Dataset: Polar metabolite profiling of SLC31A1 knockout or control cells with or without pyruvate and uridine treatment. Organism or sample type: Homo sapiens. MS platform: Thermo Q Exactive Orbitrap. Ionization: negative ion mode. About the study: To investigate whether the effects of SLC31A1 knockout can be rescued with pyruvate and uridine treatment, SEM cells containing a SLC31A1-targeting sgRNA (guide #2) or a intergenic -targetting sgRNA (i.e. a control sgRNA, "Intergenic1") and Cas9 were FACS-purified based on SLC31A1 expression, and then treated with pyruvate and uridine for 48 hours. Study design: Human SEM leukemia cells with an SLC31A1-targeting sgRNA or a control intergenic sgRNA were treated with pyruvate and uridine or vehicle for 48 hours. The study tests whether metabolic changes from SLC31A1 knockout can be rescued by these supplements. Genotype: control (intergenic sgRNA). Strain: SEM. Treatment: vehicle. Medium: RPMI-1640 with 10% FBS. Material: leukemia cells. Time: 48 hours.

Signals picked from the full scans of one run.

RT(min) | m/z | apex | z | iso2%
5.02 | 228.008 | 2.2e6 | - | -
5.02 | 178.987 | 1.8e6 | - | -
5.04 | 258.019 | 3.1e6 | - | -
5.05 | 394.944 | 2.0e7 | - | -
5.05 | 309.985 | 7.7e6 | - | -
5.05 | 257.868 | 5.4e6 | - | -
5.05 | 123.986 | 2.3e6 | - | -
5.07 | 394.897 | 3.6e6 | - | -
5.07 | 138.020 | 3.2e7 | - | -
5.07 | 139.989 | 2.3e7 | - | -
5.07 | 199.983 | 6.5e6 | - | -
5.07 | 138.988 | 6.0e6 | - | -
5.07 | 174.002 | 3.4e6 | - | -
5.07 | 111.994 | 2.9e6 | - | -
5.07 | 241.974 | 1.9e6 | - | -
5.07 | 188.984 | 1.7e6 | - | -
5.10 | 233.982 | 1.2e7 | 1 | -
5.10 | 205.987 | 1.0e7 | - | -
5.10 | 257.963 | 6.3e6 | - | -
5.10 | 106.996 | 5.6e6 | - | -
5.10 | 258.095 | 4.6e6 | - | -
5.10 | 395.181 | 3.1e6 | - | -
5.10 | 153.988 | 2.8e6 | - | -
5.10 | 156.001 | 1.8e6 | - | -
5.12 | 395.008 | 8.2e6 | - | -
5.12 | 229.016 | 3.0e6 | - | -
5.12 | 138.968 | 2.0e6 | - | -
5.15 | 122.991 | 5.3e7 | - | -
5.15 | 261.974 | 3.7e6 | - | -
5.15 | 156.996 | 1.7e6 | - | -
5.17 | 258.010 | 6.4e6 | - | -
5.17 | 395.914 | 1.8e6 | - | -
5.17 | 272.002 | 6.4e6 | - | -
5.17 | 262.983 | 2.0e6 | - | -
5.17 | 229.975 | 1.8e6 | - | -
5.17 | 257.937 | 1.6e6 | - | -
5.20 | 189.992 | 1.7e6 | - | -
5.22 | 228.013 | 2.2e7 | - | -
5.22 | 258.088 | 2.9e6 | - | -
5.22 | 154.003 | 2.3e6 | - | -
5.24 | 269.039 | 7.9e6 | - | -
5.25 | 758.971 | 4.0e6 | - | -
5.25 | 363.997 | 2.1e6 | - | -
5.25 | 197.977 | 1.9e6 | - | -
5.25 | 139.023 | 1.9e6 | - | -
5.27 | 276.016 | 1.8e6 | - | -
5.27 | 138.988 | 3.9e6 | - | -
5.27 | 80.965 | 3.5e6 | - | -
5.29 | 275.013 | 1.4e7 | - | -
5.29 | 362.993 | 1.3e7 | - | -
5.29 | 198.015 | 4.3e6 | - | -
5.29 | 245.015 | 3.4e6 | - | -
5.34 | 89.024 | 7.6e6 | - | -
5.37 | 122.991 | 2.2e7 | - | -
5.37 | 154.963 | 3.0e6 | - | -
5.42 | 395.168 | 1.7e6 | - | -
5.44 | 120.999 | 3.3e6 | - | -
5.44 | 258.090 | 2.2e6 | - | -
5.47 | 148.994 | 9.1e6 | - | -
5.47 | 94.981 | 2.1e6 | - | -
5.51 | 395.008 | 3.7e6 | - | -
5.52 | 151.981 | 2.7e6 | - | -
5.52 | 107.991 | 2.2e6 | - | -
5.54 | 110.991 | 7.7e6 | - | -
5.57 | 139.989 | 6.5e6 | 1 | -
5.57 | 257.869 | 1.6e6 | - | -
5.61 | 258.010 | 2.0e6 | - | -
5.62 | 153.993 | 2.5e6 | - | -
5.62 | 173.009 | 1.7e6 | - | -
5.62 | 395.169 | 1.7e6 | - | -
5.64 | 177.041 | 3.3e6 | - | -
5.64 | 106.996 | 1.7e6 | - | -
5.69 | 89.024 | 9.2e6 | - | -
5.69 | 130.087 | 4.3e6 | - | -
5.69 | 141.019 | 1.8e6 | - | -
5.71 | 148.994 | 6.8e6 | - | -
5.71 | 137.105 | 1.6e6 | - | -
5.74 | 129.019 | 7.9e6 | - | -
5.79 | 394.944 | 6.2e6 | - | -
5.79 | 99.009 | 3.0e6 | - | -
5.79 | 112.988 | 2.4e6 | - | -
5.79 | 190.036 | 2.2e6 | - | -
5.81 | 233.030 | 2.8e6 | - | -
5.81 | 191.020 | 2.2e6 | - | -
5.86 | 142.999 | 3.9e6 | - | -
5.86 | 139.989 | 3.7e6 | - | -
5.89 | 111.009 | 2.9e6 | - | -
5.89 | 154.985 | 1.8e6 | - | -
5.91 | 138.002 | 2.2e6 | - | -
5.91 | 394.757 | 1.6e6 | - | -
5.96 | 153.992 | 1.6e6 | - | -
6.03 | 89.024 | 9.2e6 | 1 | -
6.06 | 153.992 | 1.7e6 | - | -
6.11 | 154.963 | 2.4e6 | - | -
6.15 | 428.933 | 2.2e6 | - | -
6.17 | 426.938 | 1.8e7 | - | -
6.22 | 427.941 | 3.0e6 | - | -
6.38 | 138.020 | 1.4e7 | - | -
6.38 | 260.987 | 2.3e6 | - | -
6.38 | 394.931 | 2.0e6 | - | -
